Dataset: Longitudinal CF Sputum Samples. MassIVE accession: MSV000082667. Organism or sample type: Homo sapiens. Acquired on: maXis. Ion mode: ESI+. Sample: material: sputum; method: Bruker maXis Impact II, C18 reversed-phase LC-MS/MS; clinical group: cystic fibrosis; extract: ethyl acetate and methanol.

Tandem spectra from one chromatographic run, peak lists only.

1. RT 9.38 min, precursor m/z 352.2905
mass & abundance \\
86.0972 & 42 \\
123.1198 & 33 \\
125.0001 & 101 \\
184.0726 & 1000 \\
185.0744 & 110 \\
256.2635 & 58 \\
264.2666 & 737 \\
265.2738 & 176 \\
266.2786 & 39 \\

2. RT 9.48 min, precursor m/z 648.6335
mass & abundance \\
115.0774 & 86 \\
137.0951 & 64 \\
140.0685 & 91 \\
184.0703 & 141 \\
231.1257 & 67 \\
252.2704 & 132 \\
264.2679 & 1000 \\
265.2717 & 251 \\
282.2809 & 74 \\
283.2808 & 65 \\
286.2823 & 108 \\
311.2960 & 68 \\
439.3626 & 79 \\
440.3890 & 78 \\
593.3665 & 65 \\
602.4910 & 65 \\
612.6038 & 78 \\
613.5977 & 62 \\

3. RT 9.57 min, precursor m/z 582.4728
mass & abundance \\
102.0921 & 57 \\
123.0759 & 32 \\
123.1185 & 54 \\
311.2941 & 131 \\
312.2975 & 60 \\
328.3251 & 46 \\
368.3508 & 1000 \\
369.3534 & 310 \\
582.4731 & 126 \\

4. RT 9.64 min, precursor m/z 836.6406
mass & abundance \\
146.9829 & 117 \\
184.0727 & 1000 \\
185.0770 & 47 \\
361.2720 & 102 \\
363.2826 & 63 \\
474.3680 & 35 \\
649.5226 & 49 \\
650.5184 & 49 \\
651.5267 & 40 \\
652.6011 & 40 \\
695.6226 & 41 \\
773.5023 & 42 \\
775.5205 & 63 \\
776.5870 & 32 \\
832.5728 & 48 \\
833.5802 & 58 \\
834.5984 & 64 \\
836.6348 & 37 \\

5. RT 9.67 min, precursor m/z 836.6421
mass & abundance \\
146.9791 & 65 \\
184.0733 & 1000 \\
185.0746 & 79 \\
361.2714 & 149 \\
363.2893 & 85 \\
389.3076 & 55 \\
474.3658 & 66 \\
649.5125 & 58 \\
650.5236 & 98 \\
652.5922 & 50 \\
653.5446 & 52 \\
695.6281 & 61 \\
773.5122 & 57 \\
774.5203 & 68 \\
832.5812 & 55 \\
833.5818 & 93 \\
834.5889 & 149 \\
836.6358 & 64 \\

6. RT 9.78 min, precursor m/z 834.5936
mass & abundance \\
146.9808 & 54 \\
184.0726 & 916 \\
185.0753 & 94 \\
236.2352 & 392 \\
264.2678 & 519 \\
265.2717 & 111 \\
282.2767 & 69 \\
361.2719 & 122 \\
474.3717 & 52 \\
474.4648 & 166 \\
492.4768 & 1000 \\
493.4804 & 286 \\
649.5101 & 64 \\
816.5789 & 224 \\
817.5873 & 94 \\
830.6985 & 49 \\
832.5831 & 82 \\
834.5903 & 72 \\

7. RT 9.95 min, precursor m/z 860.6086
mass & abundance \\
184.0729 & 1000 \\
185.0760 & 109 \\
262.2530 & 374 \\
263.2554 & 77 \\
280.2650 & 39 \\
500.4821 & 73 \\
518.4923 & 358 \\
519.4991 & 148 \\
842.5952 & 68 \\
856.7102 & 35 \\
857.7120 & 65 \\
858.6073 & 33 \\
858.7247 & 36 \\

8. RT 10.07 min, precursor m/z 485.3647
mass & abundance \\
95.0878 & 141 \\
123.0831 & 126 \\
172.0770 & 274 \\
263.0793 & 156 \\
268.2954 & 132 \\
292.3029 & 105 \\
297.1370 & 108 \\
319.1461 & 279 \\
322.3483 & 99 \\
326.2880 & 947 \\
327.2865 & 148 \\
336.3747 & 177 \\
344.3161 & 107 \\
375.2140 & 177 \\
376.2107 & 216 \\
380.3470 & 108 \\
383.3721 & 110 \\
485.3626 & 1000 \\

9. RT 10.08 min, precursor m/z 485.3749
mass & abundance \\
104.0165 & 69 \\
116.0538 & 88 \\
117.0534 & 60 \\
140.1073 & 81 \\
172.0763 & 173 \\
186.1087 & 52 \\
266.2821 & 62 \\
268.2972 & 165 \\
269.3011 & 82 \\
280.2944 & 120 \\
292.2988 & 84 \\
293.2990 & 62 \\
309.2597 & 108 \\
326.2868 & 1000 \\
327.2899 & 363 \\
336.3637 & 59 \\
381.3554 & 65 \\
439.3765 & 91 \\

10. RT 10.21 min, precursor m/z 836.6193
mass & abundance \\
184.0727 & 1000 \\
185.0759 & 54 \\
361.2737 & 169 \\
362.2788 & 46 \\
363.2874 & 77 \\
389.3081 & 63 \\
474.3709 & 43 \\
512.5099 & 36 \\
650.5245 & 30 \\
693.6192 & 31 \\
695.6447 & 43 \\
775.5131 & 31 \\
776.5891 & 68 \\
777.5889 & 42 \\
791.5703 & 33 \\
832.5699 & 38 \\
834.5848 & 100 \\
836.6136 & 85 \\

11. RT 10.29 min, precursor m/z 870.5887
mass & abundance \\
97.1015 & 70 \\
99.0452 & 67 \\
141.0902 & 72 \\
184.0741 & 1000 \\
185.0755 & 149 \\
186.0811 & 91 \\
340.2812 & 60 \\
506.0952 & 63 \\
667.4786 & 65 \\
689.6135 & 59 \\
690.5867 & 75 \\
806.6032 & 68 \\
811.5536 & 122 \\
813.5768 & 312 \\
814.5822 & 92 \\
867.6812 & 63 \\
868.6198 & 93 \\
870.5864 & 742 \\

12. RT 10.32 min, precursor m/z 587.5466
mass & abundance \\
109.0623 & 66 \\
135.1222 & 81 \\
177.0897 & 127 \\
181.0230 & 68 \\
184.0713 & 189 \\
207.1730 & 74 \\
223.0972 & 87 \\
233.1308 & 62 \\
253.1036 & 97 \\
280.2005 & 72 \\
311.2924 & 70 \\
417.3641 & 65 \\
473.3990 & 64 \\
485.4053 & 64 \\
527.4380 & 126 \\
585.2354 & 79 \\
585.4149 & 72 \\
587.5444 & 1000 \\

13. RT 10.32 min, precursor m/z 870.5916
mass & abundance \\
146.9823 & 126 \\
184.0750 & 1000 \\
185.0863 & 52 \\
194.0837 & 49 \\
205.0975 & 48 \\
292.1856 & 53 \\
317.2096 & 61 \\
426.1776 & 63 \\
809.5323 & 50 \\
810.5292 & 61 \\
811.5624 & 60 \\
813.5876 & 129 \\
814.5758 & 53 \\
816.5751 & 93 \\
867.6011 & 74 \\
868.5895 & 55 \\
868.6769 & 71 \\
870.5881 & 856 \\

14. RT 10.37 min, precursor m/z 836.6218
mass & abundance \\
146.9828 & 102 \\
184.0730 & 1000 \\
185.0763 & 55 \\
361.2734 & 137 \\
363.2866 & 59 \\
474.3695 & 66 \\
651.5370 & 32 \\
653.5390 & 37 \\
694.6362 & 40 \\
695.6310 & 40 \\
775.5176 & 41 \\
776.5828 & 30 \\
833.6500 & 32 \\
834.6061 & 94 \\

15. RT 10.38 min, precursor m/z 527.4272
mass & abundance \\
120.8743 & 98 \\
120.9645 & 90 \\
123.0770 & 82 \\
127.1141 & 154 \\
133.1021 & 58 \\
235.1406 & 63 \\
239.1607 & 99 \\
265.1818 & 74 \\
297.1446 & 59 \\
309.1109 & 57 \\
309.1623 & 94 \\
379.1529 & 64 \\
393.2208 & 69 \\
397.2765 & 69 \\
427.2327 & 90 \\
433.3556 & 57 \\
509.3768 & 72 \\
527.4285 & 1000 \\

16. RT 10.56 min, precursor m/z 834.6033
mass & abundance \\
146.9813 & 69 \\
184.0731 & 1000 \\
185.0733 & 40 \\
361.2691 & 123 \\
649.5173 & 53 \\
651.5367 & 55 \\
652.5917 & 36 \\
653.6052 & 39 \\
775.5221 & 77 \\
776.5865 & 35 \\
830.6993 & 54 \\
831.7064 & 33 \\
832.6028 & 56 \\
832.6510 & 39 \\
834.6010 & 109 \\

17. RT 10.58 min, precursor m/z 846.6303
mass & abundance \\
146.9810 & 54 \\
184.0722 & 1000 \\
185.0752 & 75 \\
643.5925 & 33 \\
659.5909 & 32 \\
661.5410 & 37 \\
785.5428 & 121 \\
786.5441 & 30 \\
787.5596 & 72 \\
788.5669 & 39 \\
789.5714 & 68 \\
790.5751 & 38 \\
791.5873 & 39 \\
807.9995 & 35 \\
844.6035 & 124 \\
846.6319 & 123 \\

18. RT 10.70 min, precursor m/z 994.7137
mass & abundance \\
239.1358 & 62 \\
279.1543 & 63 \\
338.2757 & 59 \\
354.2649 & 80 \\
355.0465 & 56 \\
411.2182 & 62 \\
431.3700 & 68 \\
446.1205 & 56 \\
475.3770 & 66 \\
650.6347 & 60 \\
764.5628 & 57 \\
766.5798 & 64 \\
782.5780 & 59 \\
790.5778 & 86 \\
819.6121 & 78 \\
992.7034 & 434 \\
992.9153 & 77 \\
994.7206 & 1000 \\

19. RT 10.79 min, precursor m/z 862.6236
mass & abundance \\
184.0719 & 559 \\
185.0738 & 108 \\
211.2056 & 66 \\
264.2679 & 522 \\
265.2722 & 178 \\
282.2786 & 107 \\
389.2997 & 58 \\
502.4921 & 244 \\
520.5078 & 1000 \\
521.5063 & 345 \\
522.5199 & 75 \\
677.5440 & 66 \\
800.5161 & 62 \\
801.5189 & 65 \\
844.6205 & 139 \\
845.6237 & 65 \\
859.6061 & 86 \\
862.6252 & 68 \\

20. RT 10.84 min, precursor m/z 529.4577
mass & abundance \\
101.0585 & 91 \\
109.1231 & 87 \\
123.0413 & 208 \\
137.0994 & 106 \\
140.0672 & 94 \\
149.1253 & 89 \\
162.1015 & 70 \\
179.1050 & 119 \\
181.0832 & 100 \\
209.0819 & 70 \\
223.0967 & 91 \\
251.0868 & 142 \\
267.1196 & 151 \\
341.1638 & 90 \\
350.1511 & 85 \\
417.2513 & 133 \\
527.4458 & 129 \\
529.4636 & 1000 \\

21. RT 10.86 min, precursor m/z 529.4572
mass & abundance \\
121.0635 & 104 \\
123.0794 & 104 \\
123.1133 & 77 \\
131.0951 & 128 \\
137.0957 & 103 \\
191.0741 & 121 \\
197.0753 & 80 \\
197.1121 & 101 \\
225.0707 & 82 \\
269.2552 & 87 \\
289.1758 & 79 \\
319.2184 & 109 \\
361.1883 & 80 \\
391.3564 & 83 \\
399.1680 & 78 \\
401.3102 & 93 \\
417.2578 & 99 \\
529.4585 & 1000 \\

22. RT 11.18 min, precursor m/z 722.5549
mass & abundance \\
184.0732 & 1000 \\
185.0746 & 46 \\
187.1466 & 33 \\
203.1795 & 32 \\
337.2668 & 31 \\
361.2701 & 112 \\
362.2738 & 38 \\
364.2562 & 53 \\
542.4943 & 32 \\
583.5123 & 60 \\
719.5704 & 31 \\
720.5815 & 39 \\
722.5551 & 747 \\

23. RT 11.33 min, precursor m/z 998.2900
mass & abundance \\
223.0560 & 168 \\
285.0089 & 164 \\
300.0607 & 282 \\
355.0681 & 1000 \\
356.0730 & 232 \\
357.0600 & 165 \\
371.1013 & 692 \\
372.0994 & 291 \\
373.0992 & 276 \\
429.0935 & 622 \\
430.0897 & 198 \\
431.0896 & 185 \\
445.1230 & 498 \\
446.1109 & 172 \\
447.1200 & 283 \\
994.7059 & 315 \\
995.7174 & 401 \\
996.7189 & 199 \\

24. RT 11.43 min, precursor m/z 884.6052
mass & abundance \\
184.0721 & 101 \\
185.0783 & 15 \\
207.0618 & 6 \\
223.0992 & 6 \\
264.2622 & 6 \\
267.1354 & 6 \\
349.1584 & 6 \\
375.1635 & 6 \\
400.2044 & 6 \\
529.2706 & 6 \\
723.5643 & 6 \\
816.6006 & 7 \\
821.6230 & 6 \\
824.6578 & 6 \\
880.7358 & 7 \\
881.6999 & 13 \\
882.7454 & 13 \\
884.6051 & 1000 \\

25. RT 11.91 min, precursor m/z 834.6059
mass & abundance \\
86.0990 & 37 \\
146.9800 & 53 \\
184.0739 & 1000 \\
185.0748 & 62 \\
195.0935 & 46 \\
361.2728 & 144 \\
362.2783 & 46 \\
363.2862 & 39 \\
463.2252 & 37 \\
474.3691 & 55 \\
548.4081 & 41 \\
651.5278 & 45 \\
693.6180 & 40 \\
695.6283 & 46 \\
775.5239 & 42 \\
776.5901 & 44 \\
831.7020 & 44 \\
834.6049 & 143 \\

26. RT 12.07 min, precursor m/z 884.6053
mass & abundance \\
163.1449 & 50 \\
184.0726 & 141 \\
281.1436 & 47 \\
283.0235 & 73 \\
317.1803 & 46 \\
409.2219 & 74 \\
451.2595 & 52 \\
491.2518 & 59 \\
521.3077 & 60 \\
545.2696 & 61 \\
666.4838 & 84 \\
816.5911 & 89 \\
821.6226 & 48 \\
822.6349 & 51 \\
880.6962 & 78 \\
881.7343 & 75 \\
882.6195 & 46 \\
884.6082 & 1000 \\

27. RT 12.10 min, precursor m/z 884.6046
mass & abundance \\
126.0492 & 49 \\
147.1136 & 66 \\
184.0723 & 486 \\
186.0789 & 96 \\
249.1030 & 53 \\
307.1491 & 81 \\
400.2073 & 53 \\
409.2212 & 88 \\
423.2008 & 63 \\
740.6144 & 59 \\
758.5461 & 73 \\
796.6312 & 50 \\
816.5891 & 120 \\
825.5305 & 73 \\
825.7233 & 59 \\
882.6116 & 49 \\
882.7285 & 70 \\
884.6094 & 1000 \\

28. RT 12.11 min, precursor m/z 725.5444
mass & abundance \\
123.0413 & 170 \\
146.9809 & 211 \\
184.0724 & 301 \\
203.1780 & 279 \\
266.2841 & 195 \\
337.2741 & 565 \\
338.2724 & 156 \\
339.2896 & 178 \\
361.2713 & 1000 \\
362.2740 & 284 \\
363.2809 & 159 \\
364.2580 & 226 \\
542.4911 & 407 \\
543.4936 & 261 \\
563.5385 & 147 \\
583.5182 & 154 \\
666.4838 & 530 \\
667.4865 & 301 \\

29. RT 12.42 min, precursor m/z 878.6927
mass & abundance \\
111.1171 & 68 \\
137.0389 & 58 \\
146.9785 & 115 \\
184.0730 & 1000 \\
534.5238 & 71 \\
671.6209 & 87 \\
672.6229 & 85 \\
808.5728 & 112 \\
809.5730 & 75 \\
810.5978 & 62 \\
811.5981 & 61 \\
817.6033 & 183 \\
818.5917 & 153 \\
819.6165 & 204 \\
820.6274 & 175 \\
876.5831 & 87 \\
876.6801 & 288 \\
878.6927 & 553 \\

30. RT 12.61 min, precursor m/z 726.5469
mass & abundance \\
97.0653 & 220 \\
123.0408 & 195 \\
135.1180 & 183 \\
184.0701 & 375 \\
264.2582 & 185 \\
279.2686 & 153 \\
337.2713 & 979 \\
338.2726 & 318 \\
339.2872 & 297 \\
361.2755 & 1000 \\
362.2738 & 594 \\
363.2893 & 147 \\
364.2593 & 428 \\
399.2021 & 186 \\
542.4925 & 773 \\
543.4943 & 198 \\
666.4794 & 749 \\
667.4829 & 302 \\

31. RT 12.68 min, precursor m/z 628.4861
mass & abundance \\
143.1094 & 79 \\
177.0510 & 77 \\
181.0842 & 93 \\
191.0694 & 86 \\
195.1131 & 82 \\
208.0846 & 93 \\
211.0905 & 74 \\
219.0829 & 83 \\
251.1297 & 100 \\
267.1252 & 95 \\
285.0057 & 89 \\
355.0723 & 93 \\
439.2401 & 90 \\
560.5002 & 1000 \\
560.6398 & 86 \\
561.5036 & 299 \\
562.5042 & 113 \\
626.4006 & 82 \\

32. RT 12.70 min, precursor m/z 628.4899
mass & abundance \\
98.0699 & 79 \\
123.0382 & 120 \\
168.0552 & 80 \\
181.0844 & 85 \\
183.0695 & 126 \\
197.0799 & 101 \\
251.1225 & 109 \\
253.0977 & 101 \\
266.2870 & 71 \\
269.0977 & 77 \\
323.1396 & 78 \\
355.0764 & 73 \\
365.1974 & 73 \\
379.2441 & 70 \\
560.4998 & 1000 \\
561.4985 & 836 \\
562.5087 & 118 \\
571.4743 & 81 \\

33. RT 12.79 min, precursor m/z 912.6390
mass & abundance \\
127.1502 & 60 \\
133.1013 & 56 \\
229.1093 & 91 \\
249.1435 & 57 \\
277.1025 & 55 \\
283.0181 & 108 \\
375.3255 & 60 \\
385.1860 & 75 \\
430.3814 & 95 \\
455.1812 & 61 \\
463.3288 & 63 \\
556.5484 & 71 \\
580.2827 & 56 \\
586.5319 & 57 \\
742.5751 & 99 \\
759.5320 & 64 \\
909.5062 & 75 \\
912.6384 & 1000 \\

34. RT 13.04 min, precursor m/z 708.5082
mass & abundance \\
184.0721 & 925 \\
185.0731 & 57 \\
193.0870 & 49 \\
217.1216 & 48 \\
439.2006 & 80 \\
495.2612 & 585 \\
496.2639 & 199 \\
497.2704 & 74 \\
551.3248 & 795 \\
552.3245 & 345 \\
553.3348 & 76 \\
607.3857 & 1000 \\
608.3917 & 306 \\
609.3860 & 93 \\
623.3133 & 47 \\
663.4474 & 834 \\
664.4562 & 417 \\
665.4534 & 95 \\

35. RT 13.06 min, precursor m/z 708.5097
mass & abundance \\
123.0839 & 38 \\
181.0883 & 39 \\
184.0719 & 586 \\
439.2017 & 97 \\
440.2014 & 63 \\
495.2633 & 630 \\
495.3641 & 33 \\
496.2660 & 203 \\
551.3256 & 979 \\
552.3280 & 285 \\
553.3333 & 79 \\
607.3887 & 1000 \\
608.3932 & 400 \\
609.3905 & 62 \\
610.4036 & 34 \\
663.4493 & 678 \\
664.4538 & 326 \\
665.4706 & 63 \\

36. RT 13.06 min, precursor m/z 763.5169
mass & abundance \\
101.0722 & 311 \\
102.1264 & 61 \\
124.9989 & 35 \\
146.9829 & 127 \\
184.0733 & 1000 \\
185.0777 & 136 \\
255.1257 & 37 \\
563.5464 & 39 \\
577.5108 & 35 \\
607.3913 & 42 \\
663.4394 & 62 \\
705.4810 & 72 \\
706.4893 & 55 \\
707.4905 & 40 \\
709.5066 & 43 \\
760.5222 & 35 \\
760.5884 & 45 \\
761.5806 & 62 \\

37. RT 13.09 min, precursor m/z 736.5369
mass & abundance \\
146.9807 & 44 \\
164.0068 & 60 \\
184.0742 & 1000 \\
185.0721 & 101 \\
209.1134 & 45 \\
253.1034 & 46 \\
295.1463 & 39 \\
361.2648 & 77 \\
495.2718 & 71 \\
551.3370 & 74 \\
607.3908 & 85 \\
608.3932 & 54 \\
609.3826 & 45 \\
663.4517 & 81 \\
664.4622 & 55 \\
667.5306 & 135 \\
681.4711 & 45 \\
734.5745 & 46 \\

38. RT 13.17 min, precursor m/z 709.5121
mass & abundance \\
184.0723 & 1000 \\
185.0743 & 114 \\
439.2003 & 31 \\
495.2654 & 171 \\
496.2629 & 45 \\
551.3267 & 246 \\
552.3342 & 66 \\
607.3865 & 221 \\
608.3859 & 78 \\
663.4509 & 172 \\
664.4517 & 84 \\
706.5427 & 34 \\

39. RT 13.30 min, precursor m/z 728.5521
mass & abundance \\
146.9815 & 75 \\
184.0730 & 1000 \\
337.2729 & 265 \\
338.2824 & 47 \\
339.2878 & 303 \\
340.2897 & 71 \\
361.2709 & 104 \\
362.2758 & 67 \\
363.2877 & 66 \\
392.2899 & 90 \\
523.4763 & 59 \\
542.4877 & 113 \\
545.4526 & 54 \\
589.5541 & 50 \\
666.4821 & 130 \\
667.4863 & 70 \\
669.4443 & 58 \\
726.5538 & 53 \\

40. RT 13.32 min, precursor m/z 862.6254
mass & abundance \\
184.0741 & 993 \\
264.2672 & 943 \\
265.2787 & 95 \\
282.2767 & 93 \\
490.3583 & 82 \\
502.4979 & 308 \\
503.4969 & 89 \\
504.5146 & 60 \\
520.5078 & 1000 \\
521.5052 & 304 \\
522.5290 & 99 \\
523.5206 & 62 \\
603.5304 & 170 \\
604.5300 & 107 \\
605.5498 & 141 \\
844.6141 & 343 \\
845.6204 & 84 \\
862.6310 & 84 \\

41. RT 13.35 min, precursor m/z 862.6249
mass & abundance \\
184.0712 & 758 \\
185.0740 & 60 \\
264.2678 & 898 \\
265.2680 & 171 \\
282.2802 & 126 \\
389.3040 & 83 \\
502.4984 & 218 \\
503.5019 & 95 \\
520.5075 & 1000 \\
521.5093 & 408 \\
522.5150 & 128 \\
523.5316 & 85 \\
540.5286 & 63 \\
603.5286 & 377 \\
604.5524 & 165 \\
605.5503 & 139 \\
844.6119 & 281 \\
845.6126 & 63 \\

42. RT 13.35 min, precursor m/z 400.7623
mass & abundance \\
95.0860 & 149 \\
104.1041 & 120 \\
184.0744 & 762 \\
214.9432 & 117 \\
252.9521 & 113 \\
255.0048 & 133 \\
256.0037 & 1000 \\
257.0032 & 116 \\
258.0085 & 113 \\
262.2604 & 144 \\
264.2691 & 344 \\
274.0119 & 391 \\
309.1623 & 123 \\
331.2157 & 201 \\
335.1632 & 127 \\
370.2412 & 156 \\
379.2533 & 114 \\
389.7590 & 139 \\

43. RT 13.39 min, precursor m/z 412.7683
mass & abundance \\
135.1223 & 207 \\
184.0721 & 257 \\
190.9616 & 290 \\
203.0191 & 188 \\
241.9702 & 219 \\
312.0321 & 487 \\
319.1950 & 404 \\
331.2191 & 208 \\
333.1621 & 250 \\
335.1631 & 538 \\
336.1751 & 309 \\
337.2033 & 1000 \\
338.2095 & 261 \\
339.2229 & 285 \\
343.2006 & 228 \\
353.1958 & 219 \\
355.1878 & 698 \\
357.2270 & 414 \\

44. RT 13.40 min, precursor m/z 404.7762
mass & abundance \\
131.0844 & 126 \\
184.0746 & 255 \\
226.9383 & 201 \\
247.1600 & 142 \\
264.2717 & 133 \\
295.2003 & 177 \\
303.1904 & 210 \\
319.1947 & 259 \\
320.1884 & 138 \\
321.2113 & 184 \\
331.2113 & 169 \\
337.2025 & 1000 \\
338.2011 & 191 \\
339.2171 & 880 \\
340.2203 & 152 \\
355.1895 & 157 \\
357.2219 & 312 \\
361.2036 & 167 \\

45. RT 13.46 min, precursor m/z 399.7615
mass & abundance \\
86.0947 & 152 \\
125.0005 & 161 \\
184.0716 & 599 \\
237.9897 & 146 \\
256.0023 & 1000 \\
264.2663 & 317 \\
274.0116 & 291 \\
321.2087 & 188 \\
331.2155 & 223 \\
335.1780 & 210 \\
355.1902 & 154 \\
369.2314 & 150 \\
372.2696 & 173 \\
379.2491 & 185 \\
380.2601 & 224 \\
388.2519 & 139 \\
389.2569 & 145 \\
390.2720 & 139 \\

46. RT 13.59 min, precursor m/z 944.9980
mass & abundance \\
136.1145 & 284 \\
201.1227 & 191 \\
333.2094 & 272 \\
366.1356 & 364 \\
452.3948 & 205 \\
569.9522 & 238 \\
657.2303 & 248 \\
696.1341 & 211 \\
726.8155 & 211 \\
730.4130 & 233 \\
761.6061 & 191 \\
762.7368 & 191 \\
821.2546 & 233 \\
828.4825 & 233 \\
854.5400 & 189 \\
867.6375 & 199 \\
901.7244 & 223 \\
944.9856 & 1000 \\

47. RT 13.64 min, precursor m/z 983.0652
mass & abundance \\
299.0702 & 80 \\
459.9028 & 70 \\
463.8653 & 64 \\
466.8981 & 69 \\
478.8510 & 58 \\
600.7322 & 75 \\
678.9263 & 70 \\
682.6276 & 61 \\
707.2489 & 60 \\
719.3865 & 75 \\
750.2191 & 128 \\
795.2584 & 72 \\
831.1887 & 69 \\
834.0875 & 69 \\
915.3966 & 67 \\
922.0152 & 1000 \\
923.0094 & 231 \\
924.0344 & 69 \\
